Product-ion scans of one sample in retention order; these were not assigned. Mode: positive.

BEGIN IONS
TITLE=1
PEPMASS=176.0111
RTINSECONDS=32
125.0140 5
118.9949 6
116.0062 51
104.0143 38
103.9965 7
96.0010 7
95.0094 100
86.9941 10
86.0048 39
77.0006 7
END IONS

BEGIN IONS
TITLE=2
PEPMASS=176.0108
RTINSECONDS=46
146.0087 17
117.0115 9
116.0070 22
107.0015 17
104.0146 22
95.0098 100
86.0051 74
83.9966 7
81.9975 7
77.0011 26
END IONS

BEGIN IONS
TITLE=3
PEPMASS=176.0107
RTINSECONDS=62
146.0004 12
125.0122 13
116.0059 30
107.0034 22
104.0154 46
100.9831 8
95.0101 100
86.9929 11
86.0059 48
76.9996 21
END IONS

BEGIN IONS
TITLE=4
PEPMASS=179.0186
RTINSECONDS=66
159.0070 33
140.9908 9
101.0035 100
97.0078 8
END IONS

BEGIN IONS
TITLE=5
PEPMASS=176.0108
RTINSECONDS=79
146.0078 17
125.0109 14
116.0070 40
106.9997 10
104.0163 35
97.9966 13
95.0096 100
86.9937 25
86.0044 63
81.9990 7
END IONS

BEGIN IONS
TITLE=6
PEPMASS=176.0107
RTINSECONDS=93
146.0072 19
125.0135 14
116.9973 9
116.0077 50
107.0020 18
104.0159 12
96.0012 30
95.0098 100
87.9879 10
86.0046 11
END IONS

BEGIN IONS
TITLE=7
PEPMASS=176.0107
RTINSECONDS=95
146.0075 12
125.0118 10
118.9973 7
116.0060 34
108.0105 6
104.0157 54
95.0097 100
86.9929 7
86.0018 20
76.9967 11
END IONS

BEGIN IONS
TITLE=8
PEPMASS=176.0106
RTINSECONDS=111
146.0072 16
125.0107 12
116.0054 14
104.0155 22
100.0083 4
96.0005 12
95.0093 100
86.9945 3
86.0042 42
76.9986 12
END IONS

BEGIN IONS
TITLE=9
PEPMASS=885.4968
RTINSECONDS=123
444.2565 7
443.2514 47
283.1303 8
244.1370 9
243.1348 100
202.1272 6
201.1245 43
154.0873 3
144.1026 27
102.0917 14
END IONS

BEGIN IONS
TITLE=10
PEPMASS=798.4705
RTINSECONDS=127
798.4718 52
781.4447 100
287.1502 60
243.1250 31
199.0982 24
177.1134 21
155.0715 29
111.0440 34
89.0600 67
87.0468 30
END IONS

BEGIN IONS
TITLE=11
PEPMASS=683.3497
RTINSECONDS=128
482.2030 19
481.2004 100
462.2266 21
443.2519 18
257.0811 27
243.1356 55
239.0713 12
201.1245 26
144.1028 25
102.0919 16
END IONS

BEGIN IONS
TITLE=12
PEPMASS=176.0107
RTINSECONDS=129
146.0098 17
125.0106 19
116.0079 49
107.9861 8
107.0045 18
104.0150 41
96.0020 17
95.0095 100
86.9945 27
86.0037 38
END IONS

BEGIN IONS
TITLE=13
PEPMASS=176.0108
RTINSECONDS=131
146.0080 21
125.0111 12
118.0021 6
116.0063 36
107.9919 10
107.0019 14
104.0148 30
95.0095 100
86.9950 9
86.0048 42
END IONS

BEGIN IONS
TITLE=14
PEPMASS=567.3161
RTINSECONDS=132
387.2254 34
381.2189 18
367.1977 22
269.1110 18
187.1118 13
181.0965 100
170.0796 14
153.1047 33
88.0784 12
82.0642 17
END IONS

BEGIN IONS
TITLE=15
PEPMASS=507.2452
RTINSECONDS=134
507.2431 100
465.2296 3
447.2171 4
336.1943 4
294.1453 13
238.1327 4
237.1254 7
166.0896 5
150.0908 3
122.0550 3
END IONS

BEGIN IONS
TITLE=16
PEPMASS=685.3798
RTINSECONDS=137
685.3824 7
486.2631 8
485.2624 35
443.2523 22
244.1373 9
243.1353 100
202.1298 6
201.1242 42
144.1032 39
102.0905 17
END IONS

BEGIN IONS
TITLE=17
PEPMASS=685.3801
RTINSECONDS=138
485.2653 27
443.2559 18
244.1405 19
243.1357 100
243.1017 10
201.1235 65
144.1024 49
138.0911 9
102.0915 29
100.0407 17
END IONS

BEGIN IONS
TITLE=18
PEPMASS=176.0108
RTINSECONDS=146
146.0085 16
134.9764 8
125.0102 10
116.0091 35
104.0138 56
95.9979 7
95.0099 100
86.9945 8
86.0041 43
78.9953 7
END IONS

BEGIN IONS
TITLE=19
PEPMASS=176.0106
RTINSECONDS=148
116.1230 5
116.0068 32
107.9933 8
104.0156 35
95.9977 10
95.0096 100
87.9951 6
86.0044 28
77.9983 10
77.0011 7
END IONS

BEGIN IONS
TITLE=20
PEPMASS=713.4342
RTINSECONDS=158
389.3275 40
371.3185 100
353.3055 31
335.2969 64
317.2866 28
293.2843 23
135.1111 20
123.1183 25
109.1031 23
95.0890 24
END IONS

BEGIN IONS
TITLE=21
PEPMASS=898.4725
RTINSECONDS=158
898.4749 100
736.4190 8
735.4125 29
717.3804 4
674.4179 13
673.4128 30
621.7060 5
573.3687 12
555.3488 6
411.3120 7
END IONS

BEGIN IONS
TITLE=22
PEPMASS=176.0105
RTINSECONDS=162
125.0119 13
116.0060 22
109.9660 6
104.0168 29
95.0115 100
94.9709 7
86.9937 19
86.0052 44
85.9828 8
77.9892 9
END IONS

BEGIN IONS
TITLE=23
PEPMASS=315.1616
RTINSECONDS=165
243.1047 29
227.0729 8
225.0502 9
213.2067 21
213.0498 7
212.2015 100
182.0764 8
161.0596 7
130.0771 7
83.0451 6
END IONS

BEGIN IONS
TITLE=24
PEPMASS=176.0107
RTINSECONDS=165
147.0068 5
116.0062 14
106.9973 9
104.0143 20
100.9382 3
97.9951 4
96.0028 14
95.0104 100
86.9928 3
86.0048 26
END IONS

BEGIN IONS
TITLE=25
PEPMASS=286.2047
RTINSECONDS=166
233.1570 18
193.1231 30
175.1158 10
173.1356 22
157.1015 14
133.1026 100
133.0691 13
131.0882 16
119.0880 14
105.0706 23
END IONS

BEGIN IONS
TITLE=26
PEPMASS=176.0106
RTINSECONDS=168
125.0128 17
116.0067 31
108.0011 7
104.0155 30
96.0060 14
95.0101 100
88.0027 10
86.9969 12
86.0050 31
77.0011 8
END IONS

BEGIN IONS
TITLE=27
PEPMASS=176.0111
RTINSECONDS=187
146.0063 12
125.0119 20
116.0062 41
105.0159 15
104.0158 28
95.9986 11
95.0092 100
87.9985 7
86.0030 54
76.9979 11
END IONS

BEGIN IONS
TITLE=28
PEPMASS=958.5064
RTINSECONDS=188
453.3418 100
435.3265 17
407.3270 57
255.0517 28
221.1585 26
219.1724 17
159.0301 17
141.0183 32
109.1009 24
97.0323 24
END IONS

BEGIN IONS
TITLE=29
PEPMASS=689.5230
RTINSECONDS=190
295.2288 16
277.2161 24
228.1665 12
227.1646 100
195.1398 24
159.1163 14
155.1422 12
149.1317 12
81.0706 11
71.0501 22
END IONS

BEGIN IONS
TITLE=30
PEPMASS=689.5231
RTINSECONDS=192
277.2175 22
228.1705 14
227.1638 100
195.1393 27
173.1158 18
155.1432 32
155.1069 21
151.1125 16
135.1161 15
71.0496 18
END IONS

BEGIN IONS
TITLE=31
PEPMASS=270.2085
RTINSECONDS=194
235.1719 100
217.1590 73
175.1492 64
159.1167 50
137.0954 67
127.0747 62
119.0875 62
93.0709 58
85.0665 48
81.0704 67
END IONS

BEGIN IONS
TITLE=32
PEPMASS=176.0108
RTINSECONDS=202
155.0196 6
146.0083 6
125.0134 10
116.0071 65
108.0090 5
104.0147 32
103.9929 6
95.9972 7
95.0090 100
86.0063 18
END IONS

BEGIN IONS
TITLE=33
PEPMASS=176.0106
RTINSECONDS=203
152.9601 6
147.0007 10
116.0044 18
109.0173 5
104.0148 69
96.0138 5
95.0087 100
86.9917 12
86.0043 23
76.9979 20
END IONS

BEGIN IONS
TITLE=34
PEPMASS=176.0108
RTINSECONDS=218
146.0112 9
125.0131 9
116.0075 28
104.0141 52
96.0107 11
95.0098 100
86.9913 11
86.0051 50
77.9819 6
76.9998 21
END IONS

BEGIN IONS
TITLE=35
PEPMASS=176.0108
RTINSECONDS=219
146.0059 11
129.0080 9
125.0137 9
116.0062 22
109.9951 10
107.0026 17
104.0113 29
95.9996 27
95.0098 100
86.0033 38
END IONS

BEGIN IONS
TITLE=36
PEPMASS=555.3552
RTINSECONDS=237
277.1830 30
259.1762 31
243.1603 77
225.1510 96
217.1631 22
207.1356 34
201.1491 100
151.0758 19
105.0716 19
81.0701 32
END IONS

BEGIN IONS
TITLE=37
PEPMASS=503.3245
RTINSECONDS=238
226.1830 32
225.1497 100
199.1715 52
179.1456 27
165.1275 27
147.1204 28
133.1022 32
95.0841 20
89.0601 37
81.0719 25
END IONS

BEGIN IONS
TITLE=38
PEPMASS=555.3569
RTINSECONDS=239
277.1810 50
259.1698 23
243.1658 43
225.1492 63
201.1501 100
183.1381 28
151.1468 33
147.1154 36
89.0250 19
81.0716 20
END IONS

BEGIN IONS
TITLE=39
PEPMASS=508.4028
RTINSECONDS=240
221.1964 29
203.1846 100
147.1160 27
135.1182 63
125.0963 33
121.1022 33
119.0864 69
109.1016 34
107.0890 44
93.0717 26
END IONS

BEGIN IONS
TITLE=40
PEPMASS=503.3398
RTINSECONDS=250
233.1528 55
217.1559 15
215.1461 30
193.1234 48
175.1101 34
173.1305 35
147.1185 26
145.1011 33
135.1211 14
133.1023 100
END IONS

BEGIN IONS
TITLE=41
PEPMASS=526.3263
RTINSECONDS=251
526.3203 100
375.2239 11
291.1345 10
275.1736 17
262.9330 11
227.1640 12
198.1939 10
113.0932 10
100.0790 16
79.0149 13
END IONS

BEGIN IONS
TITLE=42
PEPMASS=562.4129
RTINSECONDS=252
562.4114 100
436.3011 3
310.2393 7
309.2446 3
198.1538 3
173.1308 4
135.1139 5
121.1025 7
119.0888 6
95.0865 14
END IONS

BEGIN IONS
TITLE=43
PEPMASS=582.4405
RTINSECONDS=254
548.4067 21
547.4027 86
295.2282 100
277.2168 63
175.1507 16
125.0985 28
119.0860 17
109.1042 19
109.0657 35
105.0716 16
END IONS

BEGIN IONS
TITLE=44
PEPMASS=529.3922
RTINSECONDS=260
511.3766 31
277.2184 48
159.1220 62
133.1007 41
121.1037 27
119.0874 61
109.1028 52
107.0887 32
95.0871 100
93.0721 71
END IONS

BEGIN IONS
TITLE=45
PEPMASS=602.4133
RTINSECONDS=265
602.4137 98
351.2467 3
350.2415 10
349.2376 19
277.1670 2
276.1651 26
275.1639 100
195.0985 3
133.0948 2
95.9454 2
END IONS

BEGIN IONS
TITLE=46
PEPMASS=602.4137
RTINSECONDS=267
602.4094 71
351.1434 36
350.2451 16
350.1613 19
349.2329 33
349.1572 16
296.0902 8
276.1719 15
275.1641 100
175.0216 7
END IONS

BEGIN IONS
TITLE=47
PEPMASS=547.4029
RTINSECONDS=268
277.2179 58
235.1709 100
177.1277 28
175.1494 31
159.1179 28
135.1174 37
121.1033 32
119.0861 36
109.1018 41
107.0868 30
END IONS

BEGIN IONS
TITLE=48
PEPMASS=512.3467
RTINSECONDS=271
512.3442 100
468.3485 1
411.2480 1
287.0797 1
277.1692 1
276.1653 11
275.1610 22
275.1027 2
260.1772 1
133.0998 1
END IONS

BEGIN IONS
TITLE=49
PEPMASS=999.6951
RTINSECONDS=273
513.3605 2
512.3467 31
511.3415 100
509.3400 2
509.2916 2
507.2228 1
495.5723 2
391.2083 2
276.1699 5
275.1627 19
END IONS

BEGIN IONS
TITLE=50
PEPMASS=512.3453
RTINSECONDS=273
512.3443 100
467.3469 2
456.5066 1
397.7722 1
309.2430 1
277.1992 1
276.1667 4
275.1624 22
259.1657 2
163.7950 1
END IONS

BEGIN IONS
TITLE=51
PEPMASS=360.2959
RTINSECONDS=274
282.2805 52
265.2560 20
247.2425 10
149.1331 7
139.1498 5
135.1189 5
97.1019 5
83.0865 9
81.0707 6
79.0219 100
END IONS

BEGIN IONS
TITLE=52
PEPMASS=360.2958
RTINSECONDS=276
282.2778 45
265.2557 22
247.2433 35
195.1728 17
184.1703 14
170.1589 21
124.1115 14
100.0762 25
83.0868 32
79.0221 100
END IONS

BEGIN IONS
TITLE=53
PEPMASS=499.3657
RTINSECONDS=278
243.1573 62
225.1475 100
207.1423 31
201.1473 88
179.1423 36
147.1186 44
95.0871 38
93.0711 26
91.0556 33
81.0706 51
END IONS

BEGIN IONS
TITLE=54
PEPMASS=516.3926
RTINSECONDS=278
243.1598 93
225.1508 94
208.1806 30
201.1490 100
183.1402 37
161.1308 29
155.1431 29
137.1338 36
95.0873 41
81.0704 31
END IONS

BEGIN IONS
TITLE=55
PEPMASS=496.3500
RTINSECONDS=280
496.3494 100
395.2513 1
393.3204 2
277.1723 1
276.1669 5
275.1615 16
275.1216 1
151.8474 1
95.0864 2
89.0612 3
END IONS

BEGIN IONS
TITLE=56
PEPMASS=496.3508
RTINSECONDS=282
496.3497 100
395.2558 2
328.7056 1
276.1640 2
276.1307 1
275.1614 5
196.1050 1
138.1451 1
132.9859 1
85.1034 1
END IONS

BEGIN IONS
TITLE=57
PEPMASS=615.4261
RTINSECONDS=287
615.4232 100
364.2552 5
363.2535 17
276.1664 8
275.1640 61
244.1989 2
235.1666 2
110.1001 1
107.0871 2
95.0825 2
END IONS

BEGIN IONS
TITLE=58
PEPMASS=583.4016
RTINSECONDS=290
583.3990 100
332.2116 3
331.2236 6
324.1967 2
276.1686 4
275.1642 17
248.0517 2
236.1730 1
193.0292 2
186.9332 2
END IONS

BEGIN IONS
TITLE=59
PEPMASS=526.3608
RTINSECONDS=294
526.3607 100
477.7943 1
277.1725 1
276.1664 10
276.1339 1
275.1613 28
274.9913 1
127.0773 1
123.1154 1
105.0716 1
END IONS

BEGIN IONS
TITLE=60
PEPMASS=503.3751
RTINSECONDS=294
235.1681 42
217.1566 42
135.1170 59
133.1006 29
123.1143 28
121.1020 100
119.0863 26
109.1032 47
109.0668 50
107.0848 29
END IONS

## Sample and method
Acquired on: Maxis II HD Bruker q-TOF
Run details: material: 3-(4-hydroxy-3-methoxyphenyl)propanoic acid; run type: standard
Study: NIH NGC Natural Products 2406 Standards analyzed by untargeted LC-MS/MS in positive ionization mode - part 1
